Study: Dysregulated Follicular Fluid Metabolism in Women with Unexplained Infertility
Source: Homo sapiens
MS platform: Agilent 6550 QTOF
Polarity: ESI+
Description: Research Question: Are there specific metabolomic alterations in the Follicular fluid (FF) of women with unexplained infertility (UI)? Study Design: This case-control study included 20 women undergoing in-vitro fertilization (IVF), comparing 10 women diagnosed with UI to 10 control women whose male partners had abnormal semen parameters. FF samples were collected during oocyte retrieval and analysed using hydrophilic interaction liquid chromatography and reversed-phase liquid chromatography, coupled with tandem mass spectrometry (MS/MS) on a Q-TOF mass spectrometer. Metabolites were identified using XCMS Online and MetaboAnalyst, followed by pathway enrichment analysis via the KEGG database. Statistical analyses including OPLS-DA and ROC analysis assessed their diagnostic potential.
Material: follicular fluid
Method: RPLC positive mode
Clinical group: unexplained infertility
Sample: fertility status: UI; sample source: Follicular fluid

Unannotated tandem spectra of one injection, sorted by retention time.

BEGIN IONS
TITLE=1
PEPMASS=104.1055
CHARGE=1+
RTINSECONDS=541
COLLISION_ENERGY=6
103.053 6
104.106 100
END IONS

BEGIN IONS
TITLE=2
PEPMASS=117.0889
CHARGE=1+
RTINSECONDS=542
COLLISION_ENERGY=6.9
104.059 100
END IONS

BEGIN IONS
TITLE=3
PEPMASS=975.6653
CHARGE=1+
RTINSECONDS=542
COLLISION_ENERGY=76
103.082 13
104.105 100
124.995 29
184.071 65
382.183 48
462.283 21
623.595 10
END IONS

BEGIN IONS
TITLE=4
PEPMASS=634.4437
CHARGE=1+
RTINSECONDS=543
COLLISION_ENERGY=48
104.106 17
121.063 100
133.099 28
147.079 63
167.155 15
173.130 17
177.125 40
184.072 31
247.201 52
291.228 38
END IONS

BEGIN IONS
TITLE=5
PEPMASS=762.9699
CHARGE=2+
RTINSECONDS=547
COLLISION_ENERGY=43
104.105 100
137.054 7
184.063 7
184.077 6
227.200 10
313.264 14
414.763 8
478.315 11
479.318 6
520.259 10
END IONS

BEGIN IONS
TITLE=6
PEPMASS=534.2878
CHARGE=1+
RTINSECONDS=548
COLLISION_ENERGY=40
104.105 100
105.068 20
109.096 4
136.049 4
147.110 4
184.071 12
258.886 5
371.209 4
417.136 4
532.379 9
END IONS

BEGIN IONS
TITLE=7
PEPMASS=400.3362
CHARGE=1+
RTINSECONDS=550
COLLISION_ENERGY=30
105.068 51
109.062 100
109.101 52
121.097 50
133.098 30
145.099 31
147.112 38
149.129 34
173.128 39
255.205 52
END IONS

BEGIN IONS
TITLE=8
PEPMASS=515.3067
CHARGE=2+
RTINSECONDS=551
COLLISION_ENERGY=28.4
104.105 100
105.109 5
133.085 3
162.944 4
184.071 9
290.927 3
313.268 9
314.270 3
431.181 5
478.323 13
END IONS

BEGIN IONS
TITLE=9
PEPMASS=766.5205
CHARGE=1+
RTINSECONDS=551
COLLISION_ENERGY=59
104.106 100
105.109 22
124.998 8
133.088 6
162.943 17
166.055 4
184.069 5
192.952 5
223.056 5
237.987 4
END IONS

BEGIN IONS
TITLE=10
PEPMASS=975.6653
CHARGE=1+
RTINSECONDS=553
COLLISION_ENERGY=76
104.106 100
166.055 42
478.323 26
647.998 38
END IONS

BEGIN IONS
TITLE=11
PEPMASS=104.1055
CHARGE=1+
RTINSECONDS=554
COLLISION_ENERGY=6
104.106 100
104.416 3
104.429 2
END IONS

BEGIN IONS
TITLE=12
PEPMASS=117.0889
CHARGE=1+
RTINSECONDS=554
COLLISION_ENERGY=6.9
103.050 100
END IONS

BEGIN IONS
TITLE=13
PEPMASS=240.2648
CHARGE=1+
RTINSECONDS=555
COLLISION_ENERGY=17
124.998 2
157.117 3
168.090 3
175.110 6
179.138 6
181.025 4
184.199 11
213.121 4
214.006 3
240.264 100
END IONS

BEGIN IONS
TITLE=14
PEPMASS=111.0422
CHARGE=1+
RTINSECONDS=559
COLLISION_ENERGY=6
110.842 1
111.042 100
111.079 5
111.110 1
END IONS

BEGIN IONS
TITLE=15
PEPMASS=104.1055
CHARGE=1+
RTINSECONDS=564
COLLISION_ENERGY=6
103.130 9
104.106 100
104.127 2
END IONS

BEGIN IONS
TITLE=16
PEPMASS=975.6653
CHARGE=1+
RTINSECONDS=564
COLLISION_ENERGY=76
104.106 74
123.117 36
184.073 100
184.085 29
195.099 36
258.018 26
313.275 14
364.017 45
433.192 28
460.232 27
END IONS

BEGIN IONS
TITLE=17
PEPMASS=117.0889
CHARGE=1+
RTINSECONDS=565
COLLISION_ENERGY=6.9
117.066 100
117.087 18
END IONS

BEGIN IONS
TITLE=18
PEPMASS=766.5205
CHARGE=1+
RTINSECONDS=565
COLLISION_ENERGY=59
104.105 100
119.047 12
121.063 24
133.083 14
149.056 15
166.127 22
184.072 22
247.202 15
306.015 13
320.972 12
END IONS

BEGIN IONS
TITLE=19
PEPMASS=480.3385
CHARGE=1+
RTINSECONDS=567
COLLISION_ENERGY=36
104.105 100
105.107 9
124.997 62
126.000 4
163.013 16
166.058 28
181.024 26
184.069 42
240.097 8
480.336 7
END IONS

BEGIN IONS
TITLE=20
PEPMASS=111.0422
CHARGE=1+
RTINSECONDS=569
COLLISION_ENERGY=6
110.057 3
110.102 2
111.042 100
111.083 8
111.117 1
END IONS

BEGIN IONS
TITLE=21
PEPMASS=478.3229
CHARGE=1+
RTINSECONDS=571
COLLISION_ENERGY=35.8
104.103 11
106.991 12
123.113 8
124.997 51
136.996 14
163.012 100
166.060 22
303.214 9
419.260 11
478.320 21
END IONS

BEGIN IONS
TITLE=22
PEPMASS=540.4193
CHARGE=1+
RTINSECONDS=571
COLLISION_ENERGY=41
102.089 91
104.104 33
123.114 61
124.998 8
184.070 20
283.258 100
284.261 17
340.285 7
340.315 55
341.319 6
END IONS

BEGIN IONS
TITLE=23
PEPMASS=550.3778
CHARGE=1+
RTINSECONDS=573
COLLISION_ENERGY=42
104.105 84
105.108 8
124.998 18
146.979 4
166.061 13
184.071 100
185.073 3
186.076 2
END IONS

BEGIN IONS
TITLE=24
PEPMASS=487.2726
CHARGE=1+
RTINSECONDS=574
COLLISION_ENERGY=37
102.090 100
105.112 14
121.099 15
127.055 10
128.103 11
133.103 10
146.981 39
184.165 13
186.061 20
325.103 10
END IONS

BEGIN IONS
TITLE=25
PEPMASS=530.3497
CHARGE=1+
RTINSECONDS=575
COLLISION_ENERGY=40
104.106 100
105.109 11
107.113 7
119.084 15
146.978 6
162.943 19
163.013 5
184.072 7
186.076 10
316.949 6
END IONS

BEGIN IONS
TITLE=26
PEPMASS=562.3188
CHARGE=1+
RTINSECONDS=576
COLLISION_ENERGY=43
100.081 12
104.105 100
109.097 7
119.082 4
135.076 5
148.105 6
162.944 4
184.073 4
246.931 5
284.157 7
END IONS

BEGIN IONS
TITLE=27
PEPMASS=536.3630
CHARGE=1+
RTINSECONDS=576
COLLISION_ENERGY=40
104.105 100
105.068 4
105.107 7
124.997 15
161.961 2
166.059 6
184.070 52
195.051 2
322.136 3
END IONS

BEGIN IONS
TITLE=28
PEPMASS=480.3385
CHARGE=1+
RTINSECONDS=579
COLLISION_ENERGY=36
104.105 100
106.988 10
109.101 10
124.998 82
163.012 41
166.060 44
181.023 18
184.070 33
240.095 12
480.336 10
END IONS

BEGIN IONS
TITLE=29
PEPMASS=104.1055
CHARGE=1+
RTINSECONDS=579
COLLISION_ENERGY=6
103.053 3
104.084 2
104.106 100
END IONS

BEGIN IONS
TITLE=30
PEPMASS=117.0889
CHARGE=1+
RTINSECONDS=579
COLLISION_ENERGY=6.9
115.049 100
END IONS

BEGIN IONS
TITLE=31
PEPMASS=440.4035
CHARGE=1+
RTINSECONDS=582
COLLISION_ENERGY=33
102.090 50
109.097 9
133.100 9
184.165 8
203.104 7
283.258 90
284.262 26
313.207 7
340.316 100
341.319 22
END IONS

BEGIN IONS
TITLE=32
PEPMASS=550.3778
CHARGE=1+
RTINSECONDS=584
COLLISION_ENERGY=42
104.105 100
105.108 10
106.110 2
119.083 4
124.998 20
146.978 6
166.061 16
184.071 99
185.072 4
266.088 3
END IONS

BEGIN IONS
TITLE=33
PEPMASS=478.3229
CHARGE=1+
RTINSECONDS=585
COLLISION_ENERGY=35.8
124.997 44
126.001 12
136.999 13
163.011 100
166.064 32
181.018 19
219.128 16
284.263 14
304.210 17
478.321 20
END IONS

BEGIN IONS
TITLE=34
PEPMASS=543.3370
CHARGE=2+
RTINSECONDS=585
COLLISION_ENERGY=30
102.089 15
104.105 100
123.114 27
124.119 7
162.944 10
184.071 28
283.257 8
284.262 13
340.314 23
341.318 33
END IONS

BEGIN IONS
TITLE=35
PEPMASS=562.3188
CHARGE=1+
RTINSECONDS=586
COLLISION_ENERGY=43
102.090 8
104.105 100
139.056 8
141.069 5
162.943 9
185.079 11
244.135 6
248.096 7
265.076 7
354.126 7
END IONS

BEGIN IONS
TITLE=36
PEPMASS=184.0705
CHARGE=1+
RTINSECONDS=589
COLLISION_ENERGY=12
104.105 15
124.998 92
166.062 9
184.070 100
END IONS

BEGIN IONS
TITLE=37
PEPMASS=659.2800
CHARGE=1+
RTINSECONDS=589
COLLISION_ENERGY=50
104.103 68
119.086 75
175.010 76
227.043 61
241.048 67
337.015 71
338.021 94
391.162 52
393.090 70
659.272 100
END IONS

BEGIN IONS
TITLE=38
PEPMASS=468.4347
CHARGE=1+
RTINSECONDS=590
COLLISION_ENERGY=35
102.089 71
103.093 15
104.105 9
123.113 11
184.070 11
311.290 100
312.293 26
312.318 10
368.347 53
369.351 11
END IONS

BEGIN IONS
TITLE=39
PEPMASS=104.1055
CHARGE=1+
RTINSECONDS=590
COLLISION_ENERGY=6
104.105 100
104.156 2
104.443 3
END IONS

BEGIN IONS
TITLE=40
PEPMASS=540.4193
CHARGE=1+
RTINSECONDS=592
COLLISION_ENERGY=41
102.089 73
104.106 100
123.114 51
124.997 24
184.070 77
185.068 6
283.258 84
284.263 11
340.317 32
341.315 6
END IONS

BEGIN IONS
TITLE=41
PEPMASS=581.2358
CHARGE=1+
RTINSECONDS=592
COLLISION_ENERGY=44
132.093 10
141.067 37
147.113 50
163.012 22
175.014 13
227.043 20
239.043 17
337.018 100
393.082 19
469.108 20
END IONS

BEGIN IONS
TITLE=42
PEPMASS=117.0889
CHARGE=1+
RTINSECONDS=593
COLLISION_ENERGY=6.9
115.052 100
END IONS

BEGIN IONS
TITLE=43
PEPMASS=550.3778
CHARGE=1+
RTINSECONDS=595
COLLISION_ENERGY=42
104.105 86
105.110 11
107.083 4
119.086 5
124.998 15
166.060 17
184.070 100
185.074 10
256.261 10
489.275 4
END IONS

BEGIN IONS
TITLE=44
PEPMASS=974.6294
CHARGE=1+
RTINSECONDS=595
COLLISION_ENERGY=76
105.068 9
147.113 25
337.018 100
338.029 12
393.077 70
470.115 8
525.173 21
526.172 13
581.231 44
582.231 9
END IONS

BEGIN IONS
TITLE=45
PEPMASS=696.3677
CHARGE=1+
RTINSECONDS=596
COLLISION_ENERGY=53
141.067 10
147.114 32
163.013 16
239.042 13
337.019 100
338.023 6
393.081 42
469.111 14
525.172 29
581.234 14
END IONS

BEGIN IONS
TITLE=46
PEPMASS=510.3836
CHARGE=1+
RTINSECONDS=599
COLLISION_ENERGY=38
104.106 100
105.108 3
124.998 30
166.060 8
181.022 6
184.071 50
END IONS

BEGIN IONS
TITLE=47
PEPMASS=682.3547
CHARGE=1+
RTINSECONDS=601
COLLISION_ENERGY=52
141.066 10
147.115 46
336.946 10
337.017 100
393.079 54
393.107 17
469.109 12
469.136 11
525.172 62
581.236 17
END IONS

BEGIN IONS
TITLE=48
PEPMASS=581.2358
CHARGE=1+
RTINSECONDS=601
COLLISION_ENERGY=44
129.068 18
141.067 37
147.113 70
163.014 35
175.013 13
227.041 30
239.043 29
337.019 100
393.078 27
469.111 18
END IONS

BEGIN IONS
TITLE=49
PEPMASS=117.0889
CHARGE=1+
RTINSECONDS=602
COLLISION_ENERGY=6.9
104.060 100
END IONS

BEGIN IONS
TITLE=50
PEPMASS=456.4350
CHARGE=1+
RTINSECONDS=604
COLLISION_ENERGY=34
102.089 20
142.121 27
200.197 49
227.199 81
228.200 15
228.228 29
256.260 100
257.259 14
283.259 52
284.263 14
END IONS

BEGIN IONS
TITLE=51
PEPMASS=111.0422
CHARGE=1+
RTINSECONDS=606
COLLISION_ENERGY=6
110.069 2
111.042 100
111.076 1
END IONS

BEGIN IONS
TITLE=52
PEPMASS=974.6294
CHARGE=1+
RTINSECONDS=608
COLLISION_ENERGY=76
164.015 100
336.981 51
337.027 57
393.079 82
413.042 64
431.137 47
525.171 57
581.232 92
581.793 55
582.227 68
END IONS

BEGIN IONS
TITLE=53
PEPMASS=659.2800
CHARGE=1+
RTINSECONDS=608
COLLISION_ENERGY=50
117.069 33
181.022 54
257.989 73
295.242 30
303.133 40
338.014 86
395.080 36
471.129 42
583.244 37
659.274 100
END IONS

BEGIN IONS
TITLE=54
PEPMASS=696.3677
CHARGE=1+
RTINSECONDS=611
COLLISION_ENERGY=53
141.066 11
147.114 36
227.043 11
239.043 12
337.019 100
393.080 38
469.111 12
525.172 27
526.171 9
581.236 16
END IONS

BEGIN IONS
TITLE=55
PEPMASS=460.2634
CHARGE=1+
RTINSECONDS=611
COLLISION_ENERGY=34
107.084 26
119.083 100
120.087 17
121.097 5
125.092 7
135.078 29
137.094 6
201.203 5
228.199 7
283.260 9
END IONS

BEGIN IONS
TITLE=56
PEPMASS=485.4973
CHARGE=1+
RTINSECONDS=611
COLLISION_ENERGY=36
102.090 24
104.105 9
123.114 6
227.197 6
228.229 20
255.226 8
256.259 100
257.262 18
283.258 22
284.295 4
END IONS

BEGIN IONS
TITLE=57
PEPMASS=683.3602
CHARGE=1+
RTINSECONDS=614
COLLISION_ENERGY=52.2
147.115 47
161.129 20
165.029 37
239.044 20
307.100 16
337.018 100
393.080 58
525.171 37
581.234 45
582.242 26
END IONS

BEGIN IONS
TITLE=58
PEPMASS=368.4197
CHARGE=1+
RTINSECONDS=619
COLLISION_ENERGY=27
147.117 2
149.129 3
156.170 5
241.083 3
256.298 9
297.145 11
339.226 2
353.205 34
354.206 3
368.419 100
END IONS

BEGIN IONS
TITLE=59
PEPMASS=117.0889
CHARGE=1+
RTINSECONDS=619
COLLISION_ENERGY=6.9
102.048 41
104.060 26
110.886 100
END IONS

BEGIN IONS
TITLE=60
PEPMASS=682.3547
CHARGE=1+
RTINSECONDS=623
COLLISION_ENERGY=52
119.082 46
146.133 24
147.078 30
147.113 45
165.026 30
227.059 26
256.244 30
337.017 97
393.079 100
407.307 24
END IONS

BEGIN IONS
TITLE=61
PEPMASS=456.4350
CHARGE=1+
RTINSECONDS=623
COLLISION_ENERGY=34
102.090 17
123.114 25
200.197 100
201.201 20
218.206 19
227.195 71
228.199 23
228.230 17
256.259 31
283.257 63
END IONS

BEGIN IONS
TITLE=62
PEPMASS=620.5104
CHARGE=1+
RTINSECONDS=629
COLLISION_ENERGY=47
105.067 24
109.099 20
123.078 19
124.999 29
125.096 21
143.088 20
184.067 38
339.248 100
340.252 32
341.352 22
END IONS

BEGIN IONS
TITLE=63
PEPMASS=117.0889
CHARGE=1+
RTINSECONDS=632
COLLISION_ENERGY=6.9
115.061 100
END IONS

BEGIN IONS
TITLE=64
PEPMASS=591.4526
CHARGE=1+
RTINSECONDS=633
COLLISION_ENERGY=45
102.091 9
104.105 100
107.083 7
108.090 9
125.002 19
135.077 8
166.060 14
184.071 44
185.069 8
337.229 14
END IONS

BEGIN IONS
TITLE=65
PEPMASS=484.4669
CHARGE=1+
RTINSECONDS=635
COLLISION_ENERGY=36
102.090 41
104.106 24
184.071 21
200.196 17
228.229 89
255.228 19
256.275 11
283.259 100
284.262 27
311.288 16
END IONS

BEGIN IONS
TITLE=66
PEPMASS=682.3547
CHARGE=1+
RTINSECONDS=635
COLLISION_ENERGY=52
119.082 16
141.067 24
147.110 25
169.097 21
172.137 22
264.262 100
337.016 39
343.027 19
353.188 20
393.082 31
END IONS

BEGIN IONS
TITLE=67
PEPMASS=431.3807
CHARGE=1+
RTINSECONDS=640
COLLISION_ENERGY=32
136.087 4
137.093 3
149.092 3
163.108 4
164.081 19
165.088 100
166.091 8
177.088 6
191.103 5
205.118 8
END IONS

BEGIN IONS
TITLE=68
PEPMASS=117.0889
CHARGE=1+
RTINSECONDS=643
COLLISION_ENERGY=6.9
115.054 32
117.091 100
END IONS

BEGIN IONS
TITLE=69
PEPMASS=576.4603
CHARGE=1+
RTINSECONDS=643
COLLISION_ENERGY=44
104.998 100
105.067 6
109.100 12
115.073 9
119.082 24
124.119 7
127.118 9
165.161 8
186.179 6
367.328 6
END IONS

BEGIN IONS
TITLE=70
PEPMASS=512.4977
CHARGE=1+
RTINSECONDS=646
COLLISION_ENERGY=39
102.090 30
184.067 6
228.230 21
256.260 95
257.262 12
283.258 100
284.265 12
311.292 15
312.291 7
512.495 5
END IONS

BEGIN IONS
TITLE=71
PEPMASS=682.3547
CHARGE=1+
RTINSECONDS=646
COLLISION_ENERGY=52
119.086 100
147.114 47
152.119 41
163.012 45
184.066 86
264.261 35
295.105 43
306.258 38
337.017 38
525.179 34
END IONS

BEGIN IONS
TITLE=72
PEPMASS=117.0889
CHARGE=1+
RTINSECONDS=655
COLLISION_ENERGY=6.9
117.052 44
117.066 100
END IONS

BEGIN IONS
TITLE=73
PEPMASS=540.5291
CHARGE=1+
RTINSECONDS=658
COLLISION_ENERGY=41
102.089 18
123.114 7
256.260 100
257.263 12
282.277 6
283.257 37
284.289 39
311.290 91
312.291 15
540.526 7
END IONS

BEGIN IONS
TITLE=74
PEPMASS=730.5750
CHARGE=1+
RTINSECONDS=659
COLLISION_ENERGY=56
104.105 3
124.998 17
184.070 100
END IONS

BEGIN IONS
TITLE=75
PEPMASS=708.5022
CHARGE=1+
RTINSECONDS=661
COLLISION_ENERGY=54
104.106 6
124.997 29
126.002 3
127.003 3
166.057 6
184.070 100
185.073 11
186.075 16
383.141 3
495.257 4
END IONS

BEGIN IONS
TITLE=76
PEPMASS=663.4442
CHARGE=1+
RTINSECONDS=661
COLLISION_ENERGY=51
133.080 9
135.116 9
169.098 16
201.159 22
327.073 41
383.133 100
439.195 66
495.211 16
495.257 57
515.285 18
END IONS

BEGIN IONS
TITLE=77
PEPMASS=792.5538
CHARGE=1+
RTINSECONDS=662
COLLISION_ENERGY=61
105.067 11
109.098 8
117.068 6
120.966 7
124.998 9
129.069 4
131.082 5
184.069 100
185.073 6
186.071 6
END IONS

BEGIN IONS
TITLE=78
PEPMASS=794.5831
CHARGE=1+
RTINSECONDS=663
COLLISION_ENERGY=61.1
104.103 4
107.083 4
119.082 5
124.997 24
145.099 3
146.977 3
166.057 3
184.070 100
264.271 4
380.320 5
END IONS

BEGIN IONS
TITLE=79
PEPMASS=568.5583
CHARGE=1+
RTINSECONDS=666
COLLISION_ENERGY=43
102.089 52
104.105 16
111.114 9
283.256 45
284.289 99
302.302 11
311.289 100
312.320 25
330.337 10
339.321 9
END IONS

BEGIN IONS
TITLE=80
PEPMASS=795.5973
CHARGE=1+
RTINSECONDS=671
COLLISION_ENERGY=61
104.105 5
124.998 18
184.070 100
185.073 3
END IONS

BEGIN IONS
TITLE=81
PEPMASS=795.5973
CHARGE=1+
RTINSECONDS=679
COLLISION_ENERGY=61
104.106 7
124.998 20
166.060 2
184.070 100
185.074 3
END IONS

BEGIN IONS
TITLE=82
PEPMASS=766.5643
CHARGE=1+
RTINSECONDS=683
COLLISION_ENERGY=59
124.996 14
166.060 4
184.071 100
185.072 8
186.077 6
END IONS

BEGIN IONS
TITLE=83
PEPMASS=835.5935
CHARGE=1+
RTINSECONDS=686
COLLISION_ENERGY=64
104.109 2
124.998 24
146.978 5
166.059 2
184.070 100
END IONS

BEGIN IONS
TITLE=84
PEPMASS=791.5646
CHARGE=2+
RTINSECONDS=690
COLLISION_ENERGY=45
124.998 6
184.070 100
185.073 16
186.075 6
END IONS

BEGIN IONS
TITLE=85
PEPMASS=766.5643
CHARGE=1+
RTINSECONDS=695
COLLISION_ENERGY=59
104.103 8
109.098 9
124.997 30
166.052 4
167.057 3
181.018 2
184.070 100
185.072 9
186.074 10
187.074 4
END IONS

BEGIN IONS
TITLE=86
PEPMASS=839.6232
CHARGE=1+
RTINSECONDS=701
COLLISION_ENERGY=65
124.998 21
166.060 2
184.070 100
185.075 6
END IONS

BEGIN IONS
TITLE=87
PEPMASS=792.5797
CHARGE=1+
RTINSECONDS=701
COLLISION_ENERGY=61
104.106 3
124.998 29
126.001 3
166.060 2
184.070 100
185.074 21
186.075 8
END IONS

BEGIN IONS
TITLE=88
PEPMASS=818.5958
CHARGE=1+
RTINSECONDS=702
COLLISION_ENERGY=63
104.105 3
124.997 28
126.001 4
127.002 2
166.059 3
184.070 100
185.073 25
186.075 11
END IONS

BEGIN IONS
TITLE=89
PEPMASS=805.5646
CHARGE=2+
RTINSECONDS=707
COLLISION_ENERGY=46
124.998 7
146.978 2
184.070 100
185.074 13
186.073 3
END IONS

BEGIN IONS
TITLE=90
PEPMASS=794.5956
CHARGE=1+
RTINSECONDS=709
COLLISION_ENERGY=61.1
124.997 21
125.999 5
146.980 2
166.060 4
184.070 100
185.075 15
186.075 6
END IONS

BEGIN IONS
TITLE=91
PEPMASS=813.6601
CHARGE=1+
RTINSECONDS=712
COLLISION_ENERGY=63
104.105 3
124.998 18
184.071 100
184.144 2
185.073 3
END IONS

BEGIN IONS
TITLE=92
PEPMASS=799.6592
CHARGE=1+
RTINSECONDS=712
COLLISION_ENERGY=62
124.998 16
184.070 100
185.074 3
END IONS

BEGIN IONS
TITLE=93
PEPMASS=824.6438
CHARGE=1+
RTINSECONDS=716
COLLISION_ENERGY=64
104.106 2
109.100 3
124.998 23
139.113 4
146.980 3
184.070 100
185.072 7
END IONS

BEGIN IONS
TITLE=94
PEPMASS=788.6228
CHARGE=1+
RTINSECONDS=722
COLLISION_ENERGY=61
104.106 3
124.998 18
184.071 100
185.073 3
END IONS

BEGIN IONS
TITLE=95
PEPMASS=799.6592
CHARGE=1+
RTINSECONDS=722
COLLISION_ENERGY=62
104.106 2
124.998 23
137.128 2
184.070 100
185.072 4
END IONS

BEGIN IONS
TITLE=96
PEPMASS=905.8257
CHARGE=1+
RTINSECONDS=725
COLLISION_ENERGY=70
111.077 4
121.097 20
123.115 10
124.998 18
126.002 3
135.114 3
184.070 100
185.078 3
END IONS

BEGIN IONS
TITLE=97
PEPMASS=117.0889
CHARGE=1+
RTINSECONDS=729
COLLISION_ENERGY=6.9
117.071 100
END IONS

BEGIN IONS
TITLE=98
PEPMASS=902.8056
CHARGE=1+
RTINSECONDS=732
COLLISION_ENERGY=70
104.102 8
111.113 28
146.980 26
162.945 12
184.070 100
185.064 12
262.044 8
265.268 2
577.267 18
END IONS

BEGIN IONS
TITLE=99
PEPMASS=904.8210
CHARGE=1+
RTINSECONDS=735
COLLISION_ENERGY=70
104.106 5
107.083 6
124.996 17
184.032 2
184.070 100
185.071 4
575.568 3
END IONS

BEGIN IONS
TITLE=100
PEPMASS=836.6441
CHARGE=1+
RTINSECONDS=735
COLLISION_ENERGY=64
104.105 8
107.083 3
118.919 3
121.098 6
124.998 31
146.979 35
184.070 100
185.073 16
264.264 3
443.245 3
END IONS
